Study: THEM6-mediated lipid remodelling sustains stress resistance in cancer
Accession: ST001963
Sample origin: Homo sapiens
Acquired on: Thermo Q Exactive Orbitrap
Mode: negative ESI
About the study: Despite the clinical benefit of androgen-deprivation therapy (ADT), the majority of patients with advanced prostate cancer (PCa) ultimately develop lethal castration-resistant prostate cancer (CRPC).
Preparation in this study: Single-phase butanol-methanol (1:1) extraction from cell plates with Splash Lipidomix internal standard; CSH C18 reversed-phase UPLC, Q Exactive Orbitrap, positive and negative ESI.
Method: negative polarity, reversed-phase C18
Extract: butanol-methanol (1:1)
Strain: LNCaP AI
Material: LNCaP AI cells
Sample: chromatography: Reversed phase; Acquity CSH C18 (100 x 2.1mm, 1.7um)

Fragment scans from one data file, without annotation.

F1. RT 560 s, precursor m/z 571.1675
BEGIN PEAKS
59.036(2)
64.080(2)
68.010(2)
70.005(2)
70.090(2)
239.894(3)
473.190(100)
474.191(4)
542.658(3)
END PEAKS

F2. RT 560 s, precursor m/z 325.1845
BEGIN PEAKS
170.184(1)
183.012(2)
325.185(100)
END PEAKS

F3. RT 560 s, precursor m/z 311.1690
BEGIN PEAKS
59.951(1)
183.012(2)
311.169(100)
END PEAKS

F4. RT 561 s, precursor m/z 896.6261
BEGIN PEAKS
78.959(28)
96.960(15)
96.970(100)
176.936(2)
281.249(20)
700.532(13)
END PEAKS

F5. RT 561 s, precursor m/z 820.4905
BEGIN PEAKS
96.970(7)
109.977(2)
111.115(2)
180.854(2)
255.233(9)
281.249(100)
282.252(3)
436.286(4)
671.089(2)
700.531(24)
END PEAKS

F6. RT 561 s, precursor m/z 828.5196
BEGIN PEAKS
96.969(4)
152.996(5)
267.232(21)
269.249(36)
281.249(100)
283.264(5)
295.267(4)
337.311(4)
459.285(3)
730.539(28)
END PEAKS

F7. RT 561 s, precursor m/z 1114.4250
BEGIN PEAKS
78.959(17)
96.969(24)
198.918(65)
216.928(100)
281.250(69)
281.931(19)
283.264(19)
314.906(32)
700.524(18)
820.492(95)
END PEAKS

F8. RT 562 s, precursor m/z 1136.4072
BEGIN PEAKS
78.959(33)
96.970(76)
216.929(30)
281.248(100)
300.867(72)
318.875(37)
480.697(24)
700.529(41)
879.139(23)
922.444(40)
END PEAKS

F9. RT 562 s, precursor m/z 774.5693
BEGIN PEAKS
78.959(22)
237.929(6)
242.068(5)
255.233(9)
266.775(6)
405.278(100)
406.287(5)
423.290(11)
667.935(6)
687.540(28)
END PEAKS

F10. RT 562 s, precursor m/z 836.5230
BEGIN PEAKS
85.103(3)
98.887(3)
130.918(3)
281.249(4)
305.248(11)
319.264(100)
436.283(6)
541.992(4)
738.542(16)
804.934(4)
END PEAKS

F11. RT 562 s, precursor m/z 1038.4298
BEGIN PEAKS
78.959(17)
96.970(100)
176.936(13)
194.946(12)
216.928(10)
281.249(44)
300.867(36)
318.879(13)
554.468(10)
700.534(35)
END PEAKS

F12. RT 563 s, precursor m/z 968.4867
BEGIN PEAKS
78.959(14)
96.970(69)
119.990(7)
198.918(8)
251.814(7)
303.233(100)
750.541(58)
837.417(8)
847.526(7)
870.504(38)
END PEAKS

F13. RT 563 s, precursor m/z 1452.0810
BEGIN PEAKS
192.077(6)
277.295(8)
278.841(7)
281.248(100)
303.232(72)
464.316(17)
700.530(16)
729.951(9)
750.548(54)
1238.958(8)
END PEAKS

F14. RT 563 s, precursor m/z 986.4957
BEGIN PEAKS
78.959(16)
96.970(25)
116.119(19)
126.864(20)
305.249(100)
361.416(21)
768.556(37)
888.520(25)
END PEAKS

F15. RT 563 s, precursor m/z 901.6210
BEGIN PEAKS
223.000(6)
241.012(35)
333.280(95)
405.279(65)
476.789(5)
504.920(4)
567.330(16)
585.340(5)
788.383(4)
901.624(100)
END PEAKS

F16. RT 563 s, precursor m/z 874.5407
BEGIN PEAKS
78.959(4)
285.258(4)
303.235(5)
329.213(6)
329.249(100)
464.315(17)
547.664(4)
614.981(4)
776.564(44)
871.489(4)
END PEAKS

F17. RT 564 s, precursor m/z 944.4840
BEGIN PEAKS
78.959(5)
96.970(18)
198.918(12)
216.929(4)
281.249(100)
444.289(4)
462.300(5)
649.571(3)
726.549(38)
846.502(19)
END PEAKS

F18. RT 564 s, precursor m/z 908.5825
BEGIN PEAKS
78.959(28)
96.970(100)
167.890(3)
305.247(3)
309.827(3)
487.981(3)
524.869(3)
625.573(3)
764.698(3)
861.700(3)
END PEAKS

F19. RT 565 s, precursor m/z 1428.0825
BEGIN PEAKS
236.961(10)
281.248(100)
282.252(21)
427.855(10)
700.531(16)
701.528(13)
746.499(11)
900.568(12)
1062.803(11)
END PEAKS

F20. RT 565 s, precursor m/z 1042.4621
BEGIN PEAKS
96.970(26)
198.892(7)
198.919(26)
216.928(38)
281.249(100)
306.253(7)
726.549(35)
745.260(8)
846.506(41)
999.602(8)
END PEAKS

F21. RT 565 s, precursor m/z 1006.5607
BEGIN PEAKS
78.959(36)
96.970(100)
122.992(6)
176.936(15)
203.240(6)
548.968(7)
549.885(7)
591.468(7)
779.092(7)
END PEAKS

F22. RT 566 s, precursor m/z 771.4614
BEGIN PEAKS
78.959(47)
152.996(67)
255.233(100)
281.249(84)
306.250(21)
391.226(30)
495.987(14)
542.249(19)
673.485(73)
END PEAKS

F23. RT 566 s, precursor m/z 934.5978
BEGIN PEAKS
78.959(36)
96.970(100)
278.227(7)
327.260(8)
END PEAKS

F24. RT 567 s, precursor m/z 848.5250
BEGIN PEAKS
96.970(3)
259.243(8)
303.233(100)
303.268(4)
305.249(11)
331.265(4)
446.304(4)
464.315(18)
543.298(3)
750.546(33)
END PEAKS

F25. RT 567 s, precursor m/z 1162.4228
BEGIN PEAKS
96.970(26)
194.944(18)
198.918(24)
216.929(30)
281.250(100)
300.867(27)
318.876(23)
336.886(21)
726.545(31)
948.453(28)
END PEAKS

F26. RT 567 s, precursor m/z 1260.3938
BEGIN PEAKS
89.980(26)
216.929(40)
300.867(58)
318.878(28)
336.888(100)
443.806(27)
726.548(51)
748.689(34)
END PEAKS

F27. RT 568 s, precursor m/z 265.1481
BEGIN PEAKS
96.960(26)
111.916(1)
265.148(100)
END PEAKS

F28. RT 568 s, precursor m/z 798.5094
BEGIN PEAKS
78.959(4)
96.970(5)
140.012(2)
253.218(37)
255.234(10)
281.249(100)
282.252(3)
436.286(8)
700.530(31)
END PEAKS

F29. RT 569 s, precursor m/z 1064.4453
BEGIN PEAKS
78.959(31)
96.970(100)
176.936(13)
194.946(14)
216.929(11)
281.249(76)
409.848(7)
431.327(8)
443.743(7)
726.549(37)
END PEAKS

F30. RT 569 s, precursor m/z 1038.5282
BEGIN PEAKS
78.959(28)
96.970(100)
217.219(15)
226.143(17)
281.248(19)
318.739(17)
588.102(20)
731.938(18)
977.871(18)
END PEAKS
